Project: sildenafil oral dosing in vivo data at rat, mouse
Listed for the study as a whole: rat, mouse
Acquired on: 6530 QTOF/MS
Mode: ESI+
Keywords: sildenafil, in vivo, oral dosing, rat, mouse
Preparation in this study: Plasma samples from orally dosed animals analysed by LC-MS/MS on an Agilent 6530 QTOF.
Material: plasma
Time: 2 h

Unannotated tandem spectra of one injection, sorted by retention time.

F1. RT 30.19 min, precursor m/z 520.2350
111.0801:7; 168.0101:8; 170.0221:10; 299.1198:9; 333.1189:10; 359.1439:9; 361.1603:9; 363.1707:9; 376.1771:7; 391.1745:7; 404.1704:14; 405.1704:8; 406.1838:8; 417.1698:7; 418.1863:18; 419.1803:13; 420.1985:74; 421.2039:22; 422.2121:48; 423.2219:18; 464.1858:20; 465.1840:10; 466.2027:100; 467.2048:37; 468.1953:8; 484.2194:18; 502.2043:8; 504.2535:13

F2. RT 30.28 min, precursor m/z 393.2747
106.0258:14; 107.0757:4; 108.0355:5; 109.1049:11; 118.9185:5; 123.0542:100; 123.1320:5; 124.0624:4; 133.1092:3; 139.0580:4; 145.1020:3; 147.1152:6; 159.0776:5; 159.1106:5; 164.0614:3; 209.0748:4; 235.1281:4; 285.0452:4

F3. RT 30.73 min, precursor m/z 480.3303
107.0875:56; 117.0690:100; 121.1000:48; 140.0736:68; 147.1198:83; 157.0970:55; 159.0577:52; 159.1145:78; 161.1389:43; 170.0340:43; 172.0947:90; 185.1279:76; 199.1548:58; 201.0960:47; 209.1138:67; 212.1244:48; 213.1610:59; 223.1520:69; 227.1729:79; 228.1875:42; 237.0964:49; 254.1028:90; 254.1313:48; 296.2258:46; 307.1107:75; 319.2334:92; 337.2468:41; 427.2223:57

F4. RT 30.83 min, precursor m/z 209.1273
100.0196:24; 103.0514:36; 103.9968:20; 104.0475:44; 105.0260:44; 105.0689:100; 105.1008:27; 106.9323:30; 110.0656:45; 110.0993:37; 111.0372:46; 115.0492:30; 116.0576:24; 117.0686:27; 118.0664:34; 119.0861:75; 120.0585:58; 120.9692:84; 121.0596:22; 122.0698:63; 122.1154:22; 123.0721:35; 124.0874:24; 135.0025:42; 136.0427:53; 136.0661:32; 137.0656:36; 149.0882:29

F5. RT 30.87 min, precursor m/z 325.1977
105.0715:32; 107.0816:18; 109.0668:32; 119.0827:32; 121.0721:18; 123.0797:100; 125.0618:22; 127.8729:27; 130.0733:26; 135.0748:19; 139.0780:29; 144.0823:22; 147.1099:17; 157.0600:20; 159.1116:29; 160.0902:25; 165.0255:18; 165.0691:20; 172.9320:23; 175.0742:20; 176.0847:17; 183.1176:19; 184.0741:20; 184.9998:17; 196.1326:29; 205.1137:33; 205.1670:18; 280.1402:19

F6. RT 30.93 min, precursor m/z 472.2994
101.0613:59; 107.0798:60; 123.0966:49; 125.0925:73; 129.0652:49; 139.0792:56; 143.1034:55; 152.9977:88; 153.0879:87; 158.0996:48; 165.1267:61; 167.1086:46; 198.1333:100; 211.1366:76; 235.0925:44; 235.8866:63; 238.1438:46; 256.0757:71; 283.1153:71; 299.1192:46; 313.1546:62; 324.8456:96; 392.2540:82; 392.3085:82; 394.2575:55; 412.2841:89; 438.2619:85; 438.3045:44

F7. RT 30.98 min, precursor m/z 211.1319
101.0409:28; 101.9986:39; 104.9586:37; 105.0714:52; 106.0751:27; 107.0110:68; 108.0611:21; 109.0637:91; 109.0835:100; 109.1120:32; 111.0612:25; 112.9679:26; 113.9687:32; 119.0409:37; 119.9859:27; 120.9496:24; 121.0789:32; 122.9497:45; 131.0490:38; 131.9249:24; 134.8863:39; 138.9979:37; 145.0891:22; 145.1126:25; 151.0537:26; 165.0664:24; 168.0529:34; 198.1089:24

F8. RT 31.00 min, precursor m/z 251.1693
104.1116:19; 105.0759:25; 106.0701:28; 107.0839:100; 109.0636:54; 109.0977:40; 111.0909:50; 116.0646:20; 118.9175:23; 119.0909:19; 120.0918:25; 121.0637:23; 121.0953:29; 122.0595:29; 124.0538:22; 129.0644:31; 130.0771:17; 131.0818:41; 133.0588:22; 133.1044:27; 133.9851:24; 134.8960:32; 169.0979:27; 173.8720:23; 175.0810:17; 175.9237:30; 179.1036:16; 196.0718:17

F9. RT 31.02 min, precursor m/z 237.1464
103.0006:18; 105.0737:100; 106.0708:47; 107.0802:43; 108.0543:17; 109.9678:40; 110.0980:17; 115.0529:26; 115.0823:18; 116.9744:48; 117.0636:32; 120.0335:23; 123.0737:38; 123.0957:19; 125.1106:23; 126.9910:19; 130.0278:27; 131.0849:27; 136.1108:25; 136.8902:28; 138.0934:24; 140.0416:44; 145.8776:29; 145.9096:17; 162.0964:18; 164.0442:34; 191.0643:25; 193.1476:23

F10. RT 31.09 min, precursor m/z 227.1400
100.9279:63; 100.9537:99; 101.9437:27; 105.0710:63; 106.0795:26; 107.0592:26; 107.1017:24; 108.0598:28; 108.9813:23; 109.0658:37; 109.0985:35; 114.9452:41; 115.0816:38; 116.0310:26; 117.0603:29; 119.0888:39; 120.0589:20; 120.0834:26; 122.0983:26; 123.0802:30; 131.0639:23; 134.8908:48; 136.0677:21; 140.9532:22; 144.9619:100; 171.0840:25; 172.9515:43; 194.1805:27

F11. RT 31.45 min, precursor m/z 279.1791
100.9614:52; 105.0727:63; 110.0931:45; 112.9987:45; 117.0649:97; 118.0678:60; 118.9211:70; 119.0865:89; 123.0162:41; 123.0377:54; 123.0771:62; 125.0627:46; 126.9669:46; 131.0821:94; 133.0085:52; 141.0679:78; 142.8957:55; 145.0956:48; 150.0839:69; 150.9079:44; 152.8968:47; 167.0379:70; 178.0688:65; 189.1108:51; 192.0403:45; 198.0592:100; 230.1160:45; 232.0817:43

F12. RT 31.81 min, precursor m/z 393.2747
106.0290:12; 123.0555:100; 123.1465:5; 124.0582:10
